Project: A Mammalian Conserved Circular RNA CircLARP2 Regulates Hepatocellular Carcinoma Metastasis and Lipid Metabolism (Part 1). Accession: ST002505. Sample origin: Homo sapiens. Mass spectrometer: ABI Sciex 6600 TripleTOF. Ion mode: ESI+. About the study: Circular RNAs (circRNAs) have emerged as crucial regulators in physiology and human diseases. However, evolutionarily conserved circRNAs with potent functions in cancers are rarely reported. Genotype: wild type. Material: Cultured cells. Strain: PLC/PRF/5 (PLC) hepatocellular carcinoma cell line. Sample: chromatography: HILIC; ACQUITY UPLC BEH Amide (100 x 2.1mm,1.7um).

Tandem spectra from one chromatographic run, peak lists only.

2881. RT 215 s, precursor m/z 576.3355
(427.2447 100%); (217.1328 50%); (237.2128 50%); (332.1718 50%); (417.2568 50%)
(445.2472 50%); (558.1778 50%); (558.3770 50%)

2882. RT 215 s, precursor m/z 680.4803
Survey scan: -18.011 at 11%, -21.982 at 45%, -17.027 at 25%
(495.4003 100%); (184.0706 60%); (680.4785 60%); (663.4784 40%); (495.3659 20%)

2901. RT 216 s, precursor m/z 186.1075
(83.0580 100%); (84.0393 100%); (98.0638 100%); (100.0765 100%); (106.0678 100%)
(126.0550 100%); (138.0945 100%); (138.1077 100%); (154.1334 100%); (186.1066 100%)

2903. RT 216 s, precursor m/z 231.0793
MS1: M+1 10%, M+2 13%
(56.0509 100%); (70.0646 100%); (85.0056 100%); (116.0131 100%)

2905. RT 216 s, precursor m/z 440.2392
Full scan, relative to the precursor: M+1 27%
(184.0782 100%); (104.1058 75%); (440.2383 50%); (86.0909 25%); (248.0690 25%)
(257.1768 25%); (277.0976 25%); (422.2171 25%)

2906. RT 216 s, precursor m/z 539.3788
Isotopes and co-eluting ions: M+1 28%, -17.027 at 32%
(539.3752 100%); (104.1029 50%); (521.3728 50%)

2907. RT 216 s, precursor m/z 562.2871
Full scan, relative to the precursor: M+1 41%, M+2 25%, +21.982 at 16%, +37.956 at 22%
(356.1464 100%); (356.1782 100%); (287.1449 67%); (374.1712 67%); (86.0935 33%)
(159.1102 33%); (187.0990 33%); (455.2387 33%)

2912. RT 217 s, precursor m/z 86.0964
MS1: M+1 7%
(58.9922 100%)

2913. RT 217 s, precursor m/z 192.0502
(61.0124 100%); (56.0457 60%); (98.0597 60%); (133.0325 40%); (68.0503 20%)
(104.0442 20%); (147.0312 20%)

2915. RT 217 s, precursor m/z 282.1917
(195.1039 100%)

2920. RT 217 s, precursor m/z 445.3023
(179.0417 100%); (285.0342 100%); (86.0935 67%); (177.0355 67%); (177.0504 67%)
(336.0554 67%); (71.0337 33%); (88.0630 33%); (90.0575 33%); (185.1627 33%)

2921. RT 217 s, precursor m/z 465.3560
(109.0994 100%); (465.3564 100%); (57.0654 50%); (81.0684 50%); (95.0838 50%)
(265.2504 50%)

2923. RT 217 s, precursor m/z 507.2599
(201.1125 100%)

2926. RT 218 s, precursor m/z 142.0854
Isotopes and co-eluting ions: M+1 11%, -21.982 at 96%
(83.0477 100%)

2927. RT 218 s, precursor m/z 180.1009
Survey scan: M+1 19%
(77.0393 100%); (108.0773 71%); (105.0283 53%); (105.0370 53%); (93.0613 35%)
(135.1136 18%); (138.0581 18%); (151.0575 18%); (151.0696 18%); (165.0620 18%)

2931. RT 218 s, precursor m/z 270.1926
(138.0482 100%); (137.0446 34%); (183.1433 11%); (211.1489 11%); (94.0385 6%)
(253.1699 6%)

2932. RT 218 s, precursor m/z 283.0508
(136.0593 100%); (180.0434 50%)

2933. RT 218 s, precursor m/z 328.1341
(60.0590 100%); (196.0806 10%)

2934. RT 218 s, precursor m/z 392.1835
(86.0948 100%); (98.0596 50%); (104.0542 50%); (56.0478 25%); (60.0579 25%)
(88.0578 25%); (88.0643 25%); (179.0361 25%); (229.1384 25%); (230.0497 25%)

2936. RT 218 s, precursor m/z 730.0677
(184.0686 100%); (605.0817 100%); (607.0812 100%)

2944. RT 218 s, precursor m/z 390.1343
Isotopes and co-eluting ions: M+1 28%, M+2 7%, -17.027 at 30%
(137.0676 100%); (107.0542 59%); (209.0591 59%); (119.0492 29%); (167.0430 29%)
(167.0557 29%); (177.0467 29%); (108.0539 15%); (147.0533 15%); (191.0543 15%)

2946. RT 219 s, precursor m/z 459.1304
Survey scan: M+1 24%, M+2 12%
(137.0479 100%)

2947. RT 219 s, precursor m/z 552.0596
(177.0392 100%); (446.0479 63%); (499.0569 63%); (71.0348 48%); (179.0473 48%)
(285.0580 48%); (338.0444 48%); (444.0469 48%); (88.0696 32%); (283.0449 32%)

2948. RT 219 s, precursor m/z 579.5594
(299.1086 100%); (338.0315 100%); (501.0680 100%)

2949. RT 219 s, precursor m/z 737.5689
(416.5824 100%); (417.5552 100%); (418.5551 100%); (444.0528 100%); (445.0691 100%)

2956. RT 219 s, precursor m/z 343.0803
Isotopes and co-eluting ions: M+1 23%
(255.0604 100%); (237.0438 67%); (297.0778 67%); (301.0656 67%); (70.0575 33%)
(107.0469 33%); (141.0744 33%); (209.0569 33%); (213.0541 33%); (223.0657 33%)

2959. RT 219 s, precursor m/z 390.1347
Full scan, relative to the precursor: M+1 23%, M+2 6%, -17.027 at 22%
(137.0593 100%); (209.0630 87%); (107.0498 58%); (167.0484 37%); (91.0577 28%)
(147.0430 28%); (119.0476 19%); (163.0622 19%); (179.0397 19%); (81.0696 9%)

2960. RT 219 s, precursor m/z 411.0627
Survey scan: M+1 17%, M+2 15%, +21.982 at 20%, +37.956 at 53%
(80.9482 100%); (184.0648 100%)

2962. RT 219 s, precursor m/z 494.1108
(285.0294 100%); (57.0697 50%); (104.1072 50%); (184.0686 50%); (267.0430 50%)
(402.1255 50%); (439.3392 50%)

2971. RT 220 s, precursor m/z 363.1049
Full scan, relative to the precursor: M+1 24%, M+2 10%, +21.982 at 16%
(177.0391 100%); (235.0661 100%); (253.0960 100%); (197.1525 50%); (207.0766 50%)
(235.0877 50%); (257.0865 50%); (273.0631 50%)

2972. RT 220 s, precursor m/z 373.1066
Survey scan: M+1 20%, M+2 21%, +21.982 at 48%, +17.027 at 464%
(71.0466 100%); (268.0912 100%)

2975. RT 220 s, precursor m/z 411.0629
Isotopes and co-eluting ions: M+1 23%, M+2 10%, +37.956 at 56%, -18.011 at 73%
(84.0792 100%)

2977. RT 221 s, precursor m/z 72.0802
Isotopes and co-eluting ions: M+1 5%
(42.0334 100%)

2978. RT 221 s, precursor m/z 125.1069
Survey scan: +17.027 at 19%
(84.0819 100%); (42.0307 50%)

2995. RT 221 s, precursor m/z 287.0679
(195.0805 100%); (199.0257 100%); (241.0809 100%); (241.0940 100%); (71.0313 50%)
(197.0264 50%); (199.0038 50%); (223.0806 50%)

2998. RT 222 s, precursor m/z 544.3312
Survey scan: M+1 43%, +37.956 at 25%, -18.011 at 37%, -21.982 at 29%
(314.1573 100%); (286.1767 67%); (72.0809 33%); (215.1063 33%); (268.1513 33%)
(296.1537 33%); (314.1871 33%)

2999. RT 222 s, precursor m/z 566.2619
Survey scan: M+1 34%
(276.1349 100%); (120.0757 51%); (376.1801 25%); (246.1386 24%); (228.1314 21%)
(229.1194 17%); (165.1073 16%); (393.2206 15%); (338.1506 12%); (321.1246 12%)

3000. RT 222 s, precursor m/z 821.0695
(501.0590 100%); (444.0502 75%); (499.0322 75%); (499.0793 75%); (450.0460 50%)
(499.0416 50%); (501.0338 50%); (501.0904 50%); (713.0402 50%); (338.0343 25%)

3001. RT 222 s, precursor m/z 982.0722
(606.0643 100%); (661.0702 100%); (662.0859 100%); (679.7605 100%); (713.0515 100%)
(714.0461 100%); (607.0333 50%); (608.0585 50%); (660.0842 50%); (661.0305 50%)

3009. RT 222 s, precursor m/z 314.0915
(97.0298 100%); (136.0609 100%); (97.0215 25%); (137.0330 25%); (197.0894 25%)
(268.0866 25%); (268.1211 25%)

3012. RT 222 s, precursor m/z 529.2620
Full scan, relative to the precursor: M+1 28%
(120.0833 100%); (329.1513 80%); (86.0961 40%); (201.1224 40%); (207.1212 40%)
(235.1136 40%); (182.0779 20%); (235.0964 20%); (329.1717 20%); (330.1642 20%)

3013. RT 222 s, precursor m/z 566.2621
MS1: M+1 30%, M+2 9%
(276.1323 100%); (120.0817 79%); (376.1907 32%); (393.1979 23%); (228.1291 22%)
(246.1405 21%); (165.0999 21%); (229.1277 16%); (393.2202 16%); (259.1161 10%)

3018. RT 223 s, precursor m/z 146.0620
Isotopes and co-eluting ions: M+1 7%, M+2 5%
(72.0785 100%); (77.0368 100%); (137.0511 50%)

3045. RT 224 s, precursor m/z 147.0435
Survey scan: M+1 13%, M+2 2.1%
(91.0564 100%); (65.0346 60%); (84.0792 60%); (119.0523 60%); (56.0488 40%)
(91.0470 40%); (67.0513 20%)

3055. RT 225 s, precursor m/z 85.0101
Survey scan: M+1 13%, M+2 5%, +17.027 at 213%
(42.0352 100%); (85.0134 100%); (41.0381 50%); (44.9833 50%)

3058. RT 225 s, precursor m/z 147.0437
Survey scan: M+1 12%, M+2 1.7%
(91.0524 100%); (65.0426 36%); (84.0792 36%); (119.0477 27%); (65.0312 9%)
(101.0220 9%); (119.0645 9%)

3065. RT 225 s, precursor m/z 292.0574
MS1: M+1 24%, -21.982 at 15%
(84.0432 100%); (120.0756 100%); (86.0935 50%); (131.0255 50%); (152.0297 50%)
(171.9882 50%); (228.1100 50%); (232.0554 50%)

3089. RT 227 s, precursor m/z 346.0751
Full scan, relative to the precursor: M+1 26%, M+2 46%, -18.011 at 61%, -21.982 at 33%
(136.0741 100%); (258.0518 100%); (70.0611 33%); (72.0773 33%); (86.0896 33%)
(92.0554 33%); (98.9802 33%); (120.0494 33%); (137.0758 33%); (137.0873 33%)

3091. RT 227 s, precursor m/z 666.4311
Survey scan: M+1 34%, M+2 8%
(184.0744 100%); (666.4241 83%)

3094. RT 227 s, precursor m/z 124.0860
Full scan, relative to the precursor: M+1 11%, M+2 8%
(124.0890 100%); (42.0316 67%); (83.0657 67%); (56.0530 33%); (78.0354 33%)
(81.0544 33%); (82.9939 33%); (107.0484 33%)

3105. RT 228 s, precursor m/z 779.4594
(184.0763 100%); (701.4772 100%); (701.5143 75%); (735.4532 50%); (735.5027 50%)
(184.9238 25%); (676.4338 25%); (701.4362 25%); (735.4227 25%)

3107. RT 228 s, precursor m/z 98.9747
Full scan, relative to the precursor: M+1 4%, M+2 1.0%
(54.9913 100%); (54.9840 67%); (82.0646 67%); (42.0334 33%); (54.0337 33%)
(55.0518 33%); (67.0375 33%); (80.9735 33%); (81.0430 33%); (81.0481 33%)

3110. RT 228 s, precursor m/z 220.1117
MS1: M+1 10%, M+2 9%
(86.0961 100%); (157.0730 43%); (130.0606 25%); (185.0786 13%); (145.0799 8%)
(174.1122 8%); (203.0822 8%); (61.0234 5%); (61.0343 5%); (88.0393 5%)

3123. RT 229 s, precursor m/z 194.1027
(149.0367 100%); (41.0390 50%); (42.0343 50%); (67.0502 50%); (70.0623 50%)
(84.0406 50%); (90.0135 50%); (94.0276 50%); (94.0590 50%); (94.0685 50%)

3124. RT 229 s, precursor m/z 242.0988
(85.0743 100%); (167.0503 100%)

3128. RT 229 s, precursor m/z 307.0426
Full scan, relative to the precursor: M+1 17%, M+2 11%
(86.0935 100%); (46.0613 50%); (84.0432 50%); (102.0869 50%); (130.0494 50%)
(132.1055 50%); (160.0830 50%); (174.9997 50%); (218.0822 50%)

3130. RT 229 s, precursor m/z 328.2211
(70.0588 100%); (70.0635 100%); (215.1433 100%); (72.0785 50%); (79.0504 50%)
(81.0722 50%); (86.0935 50%); (126.0566 50%); (137.0430 50%); (183.1528 50%)

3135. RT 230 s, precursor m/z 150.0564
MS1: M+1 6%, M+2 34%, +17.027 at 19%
(94.0658 100%); (104.0528 100%); (77.0406 50%); (80.0568 50%); (122.0578 50%)
(137.0693 50%)

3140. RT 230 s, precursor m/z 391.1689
(166.0728 100%); (242.1205 30%); (149.0196 15%); (150.0523 15%); (184.0706 10%)
(196.0886 10%); (71.0846 5%); (154.0898 5%); (167.0321 5%); (206.0972 5%)

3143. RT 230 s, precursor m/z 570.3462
(342.1988 100%); (385.2719 76%); (314.1994 46%); (483.2187 46%); (243.1361 31%)
(314.2119 31%); (455.3047 31%); (483.2403 31%); (88.0380 15%); (133.0795 15%)

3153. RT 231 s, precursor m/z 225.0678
(153.0485 100%); (88.0222 80%); (82.0633 40%); (120.0556 40%); (137.0791 40%)
(58.9922 20%); (61.0080 20%); (86.0961 20%); (91.0484 20%); (92.0568 20%)

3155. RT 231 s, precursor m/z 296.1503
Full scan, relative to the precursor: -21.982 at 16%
(46.0670 100%); (135.0336 20%); (137.0578 20%); (149.0196 20%)

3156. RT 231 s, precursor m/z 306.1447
(86.1000 100%); (130.0558 100%); (132.0990 100%); (46.0680 67%); (86.0896 67%)
(86.0948 67%); (102.0514 67%); (148.0639 67%); (159.0907 67%); (130.0622 33%)

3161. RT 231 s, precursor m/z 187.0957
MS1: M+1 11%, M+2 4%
(81.0481 100%); (81.0556 67%); (83.0566 33%)

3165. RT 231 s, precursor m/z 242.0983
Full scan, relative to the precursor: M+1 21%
(84.0805 100%); (98.9732 100%); (114.0882 100%); (198.1600 100%)

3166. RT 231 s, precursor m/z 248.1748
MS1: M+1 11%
(85.0276 100%); (86.0309 75%); (87.0308 58%); (124.0843 9%); (60.0797 7%)
(57.0686 5%); (83.0605 5%); (85.0600 5%); (125.0881 5%); (136.0609 5%)

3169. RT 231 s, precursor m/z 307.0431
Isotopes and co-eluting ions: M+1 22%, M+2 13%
(86.0921 100%); (88.0208 100%); (132.0957 100%); (261.0672 100%)

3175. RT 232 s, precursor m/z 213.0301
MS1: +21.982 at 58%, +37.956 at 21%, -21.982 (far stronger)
(88.0168 100%)

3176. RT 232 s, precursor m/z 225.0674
(153.0379 100%); (82.0646 67%); (137.0823 67%); (70.9389 33%); (111.9653 33%)
(136.0724 33%); (179.0661 33%)

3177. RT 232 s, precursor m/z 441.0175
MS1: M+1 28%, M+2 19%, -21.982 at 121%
(250.9811 100%); (191.0483 18%); (395.0389 18%); (411.9915 18%); (88.0142 9%)
(211.1467 9%); (326.0101 9%); (351.0411 9%); (411.9630 9%)

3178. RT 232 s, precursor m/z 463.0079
(250.9878 100%); (235.0079 10%); (235.0252 7%)

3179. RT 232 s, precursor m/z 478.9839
(266.9649 100%); (250.9878 76%); (241.0173 25%); (241.0348 25%); (358.2495 25%)
(122.0235 12%); (207.0442 12%); (213.0028 12%); (308.2446 12%); (358.2283 12%)

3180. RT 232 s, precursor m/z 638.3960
(184.0781 100%); (638.3932 72%); (250.9856 12%); (448.0026 12%); (448.0443 12%)
(448.1216 12%); (463.0006 12%)

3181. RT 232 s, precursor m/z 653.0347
(653.0440 100%); (463.0006 37%); (184.0857 22%); (184.0647 15%); (441.0019 15%)
(441.0344 15%); (462.9643 15%); (463.0187 15%); (185.0670 7%); (425.0396 7%)

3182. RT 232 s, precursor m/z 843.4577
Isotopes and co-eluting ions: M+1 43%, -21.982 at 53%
(843.4581 100%); (447.0424 4%); (462.9976 4%)

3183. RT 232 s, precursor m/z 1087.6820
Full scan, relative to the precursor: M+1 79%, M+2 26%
(1087.6663 100%); (843.4948 2%); (1084.2534 2%)

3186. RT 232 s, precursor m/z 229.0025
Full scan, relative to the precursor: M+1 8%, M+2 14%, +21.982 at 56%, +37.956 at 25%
(183.0900 100%); (74.9373 67%); (115.9586 67%); (126.9623 67%); (164.9970 67%)
(68.0468 33%); (70.0588 33%); (74.9422 33%); (88.9117 33%); (90.0135 33%)

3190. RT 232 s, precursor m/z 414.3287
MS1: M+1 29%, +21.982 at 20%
(147.1079 100%); (84.0779 75%); (414.3254 75%); (129.1024 50%); (130.0814 50%)
(147.1181 50%); (191.0388 50%); (191.0485 50%); (204.1249 50%); (240.2371 50%)

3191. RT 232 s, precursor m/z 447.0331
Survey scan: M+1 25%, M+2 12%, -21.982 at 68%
(235.0103 100%); (447.0309 19%); (205.9781 5%); (256.9920 5%)

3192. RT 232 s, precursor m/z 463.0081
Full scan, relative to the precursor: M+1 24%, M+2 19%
(250.9835 100%); (235.0210 15%); (463.0130 15%); (234.9952 6%)

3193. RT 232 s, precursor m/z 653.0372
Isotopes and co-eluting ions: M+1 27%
(463.0130 100%); (462.9737 75%); (184.0763 50%); (441.0140 50%); (185.0729 25%)
(441.0288 25%); (463.0977 25%)

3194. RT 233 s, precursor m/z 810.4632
(810.4576 100%); (184.0839 41%); (184.0649 28%); (86.1000 14%); (625.5388 14%)
(642.8823 14%); (792.4566 14%); (807.9792 14%)

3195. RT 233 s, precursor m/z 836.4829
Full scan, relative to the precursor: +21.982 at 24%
(836.4822 100%); (184.0687 20%); (651.5407 12%); (184.0782 8%); (810.4856 8%)
(777.6291 4%)

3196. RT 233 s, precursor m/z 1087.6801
(1087.6718 100%); (836.5189 1%); (836.4579 1%); (1084.2542 1%); (1084.3143 1%)

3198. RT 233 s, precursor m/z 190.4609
(88.0222 100%); (58.9911 8%); (58.9987 8%); (61.0135 8%); (76.0202 8%)

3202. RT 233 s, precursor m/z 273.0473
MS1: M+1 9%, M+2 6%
(124.0734 100%); (124.0624 50%); (134.0605 50%); (136.0610 50%); (152.0695 50%)

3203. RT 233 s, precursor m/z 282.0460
(60.0427 100%); (150.9591 100%); (172.0269 100%); (210.1210 100%)

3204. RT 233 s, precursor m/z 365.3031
(97.1046 100%); (67.0525 50%); (69.0684 50%); (81.0684 50%); (93.0708 50%)
(95.0852 50%); (109.1052 50%); (121.0894 50%); (123.1220 50%); (365.3086 50%)

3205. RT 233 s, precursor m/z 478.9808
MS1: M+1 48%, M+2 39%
(250.9991 100%); (266.9467 100%); (250.9702 75%); (122.0221 25%); (451.2031 25%)

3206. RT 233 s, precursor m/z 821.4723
(821.4761 100%); (690.4006 45%); (690.3525 42%); (619.3369 25%); (530.2953 17%)
(548.2886 17%); (548.3149 17%); (619.3159 17%); (672.3685 17%); (690.3304 17%)

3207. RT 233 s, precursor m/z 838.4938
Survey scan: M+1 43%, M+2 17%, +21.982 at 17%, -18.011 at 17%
(838.4871 100%); (184.0820 17%); (184.0706 11%); (653.5330 11%); (653.5724 11%)
(821.4519 6%)

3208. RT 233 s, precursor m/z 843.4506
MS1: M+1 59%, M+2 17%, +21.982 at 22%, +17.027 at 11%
(843.4587 100%); (840.8406 3%)

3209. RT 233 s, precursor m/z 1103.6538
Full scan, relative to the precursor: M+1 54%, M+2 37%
(1103.6538 100%); (843.4587 6%); (843.3975 3%); (843.4913 3%)

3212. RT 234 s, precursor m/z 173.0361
(81.0405 100%); (90.8983 100%); (118.0669 100%)

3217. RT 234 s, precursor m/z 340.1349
(146.0310 100%); (100.0273 50%); (294.1233 50%)

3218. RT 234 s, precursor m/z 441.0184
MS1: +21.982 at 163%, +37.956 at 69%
(441.0141 100%); (250.9791 37%); (395.0225 27%); (395.0365 27%); (412.0005 27%)
(191.0563 18%); (326.0003 9%); (349.0328 9%); (394.9946 9%)

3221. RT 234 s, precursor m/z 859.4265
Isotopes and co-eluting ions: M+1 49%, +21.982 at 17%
(859.4296 100%); (859.3679 18%); (859.5244 9%); (859.0259 5%); (859.2607 5%)
(859.5573 5%)

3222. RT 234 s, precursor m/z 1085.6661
(1085.6661 100%); (859.4214 5%); (859.4667 5%); (1082.2240 5%)

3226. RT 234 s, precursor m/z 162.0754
(44.0486 100%); (45.0361 30%); (56.0467 10%); (90.0495 10%); (107.0542 10%)
(134.0621 10%); (134.0686 10%)

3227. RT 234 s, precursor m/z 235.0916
(57.0729 100%); (60.0460 100%); (75.0481 100%); (75.0603 100%); (86.0309 100%)
(96.0455 100%); (100.0245 100%); (160.0688 100%); (179.1019 100%); (189.0165 100%)

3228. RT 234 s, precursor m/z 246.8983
(85.0290 100%); (86.0309 38%); (60.0841 4%)

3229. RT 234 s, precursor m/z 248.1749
(85.0264 100%); (86.0336 54%); (87.0362 52%); (60.0808 12%); (57.0644 5%)
(61.0849 5%); (86.0648 5%); (124.0875 5%); (146.1075 5%)

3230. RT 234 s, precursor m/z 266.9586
(85.0277 100%); (86.0309 53%); (105.0356 25%); (74.0556 16%); (60.0786 8%)
(98.9816 8%); (105.0399 8%); (120.0772 8%); (122.0640 8%); (123.0409 8%)

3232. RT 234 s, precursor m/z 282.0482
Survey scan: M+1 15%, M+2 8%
(150.9729 100%); (59.0473 50%); (128.0031 50%); (148.0588 50%); (150.0764 50%)
(150.9626 50%); (210.1190 50%)

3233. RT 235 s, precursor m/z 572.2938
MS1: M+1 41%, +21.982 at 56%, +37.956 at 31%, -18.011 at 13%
(387.2881 100%); (72.0773 50%); (106.0475 50%); (131.0722 50%); (313.2412 50%)
(387.2549 50%); (387.3213 50%); (485.2256 50%)

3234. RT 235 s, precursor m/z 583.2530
(583.2465 100%); (297.1143 22%); (297.1337 15%); (299.1476 7%); (341.3051 7%)
(447.0131 7%); (510.2063 7%)

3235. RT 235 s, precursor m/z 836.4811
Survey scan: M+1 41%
(836.4702 100%); (651.5157 25%); (184.0706 19%); (651.5624 13%); (651.5695 6%)
(777.4059 6%); (818.4583 6%)

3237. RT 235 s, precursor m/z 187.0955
(81.0481 100%); (85.0277 67%); (83.0605 33%); (85.0354 33%)

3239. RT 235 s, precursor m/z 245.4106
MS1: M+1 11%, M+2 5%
(113.0520 100%); (112.0502 70%); (88.0235 33%); (85.0264 20%); (85.0354 20%)
(96.0275 13%); (58.9944 7%); (60.0819 7%); (82.0697 7%); (86.0296 7%)

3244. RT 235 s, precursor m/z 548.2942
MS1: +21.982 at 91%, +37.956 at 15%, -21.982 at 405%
(461.2639 100%); (207.9998 81%); (548.2886 81%); (443.2419 65%); (120.9626 33%)
(341.2895 33%); (341.3077 33%); (363.2970 33%); (530.2695 33%); (81.0671 16%)

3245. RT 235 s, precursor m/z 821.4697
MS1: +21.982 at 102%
(821.4761 100%); (619.3754 56%); (548.2787 37%); (548.3182 37%); (690.3673 37%)
(341.2947 19%); (690.4375 19%); (803.4520 19%)

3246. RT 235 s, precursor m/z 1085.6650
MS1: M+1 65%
(1085.6752 100%); (821.4519 7%); (1025.9753 7%)

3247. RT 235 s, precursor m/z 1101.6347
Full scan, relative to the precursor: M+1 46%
(1085.6428 100%); (1085.7446 50%)

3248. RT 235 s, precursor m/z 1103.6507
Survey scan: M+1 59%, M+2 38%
(1103.6584 100%); (1100.1833 2%); (1101.6473 2%)

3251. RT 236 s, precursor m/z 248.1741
(85.0277 100%); (87.0335 74%); (86.0309 50%); (57.0697 12%); (85.0652 5%)

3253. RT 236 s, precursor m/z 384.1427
(184.0744 100%); (146.0276 76%); (100.0217 46%); (134.0247 30%); (86.0987 15%)
(102.0855 15%); (124.9955 15%); (209.1119 15%)

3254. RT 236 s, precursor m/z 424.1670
(424.1684 100%); (89.0588 17%); (104.0513 9%); (133.0925 9%); (184.0668 9%)
(239.1580 9%); (388.0572 9%)

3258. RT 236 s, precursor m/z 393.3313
(280.1283 100%); (393.3293 100%); (67.0560 50%); (95.0771 50%); (99.0754 50%)
(280.1424 50%); (339.1747 50%)
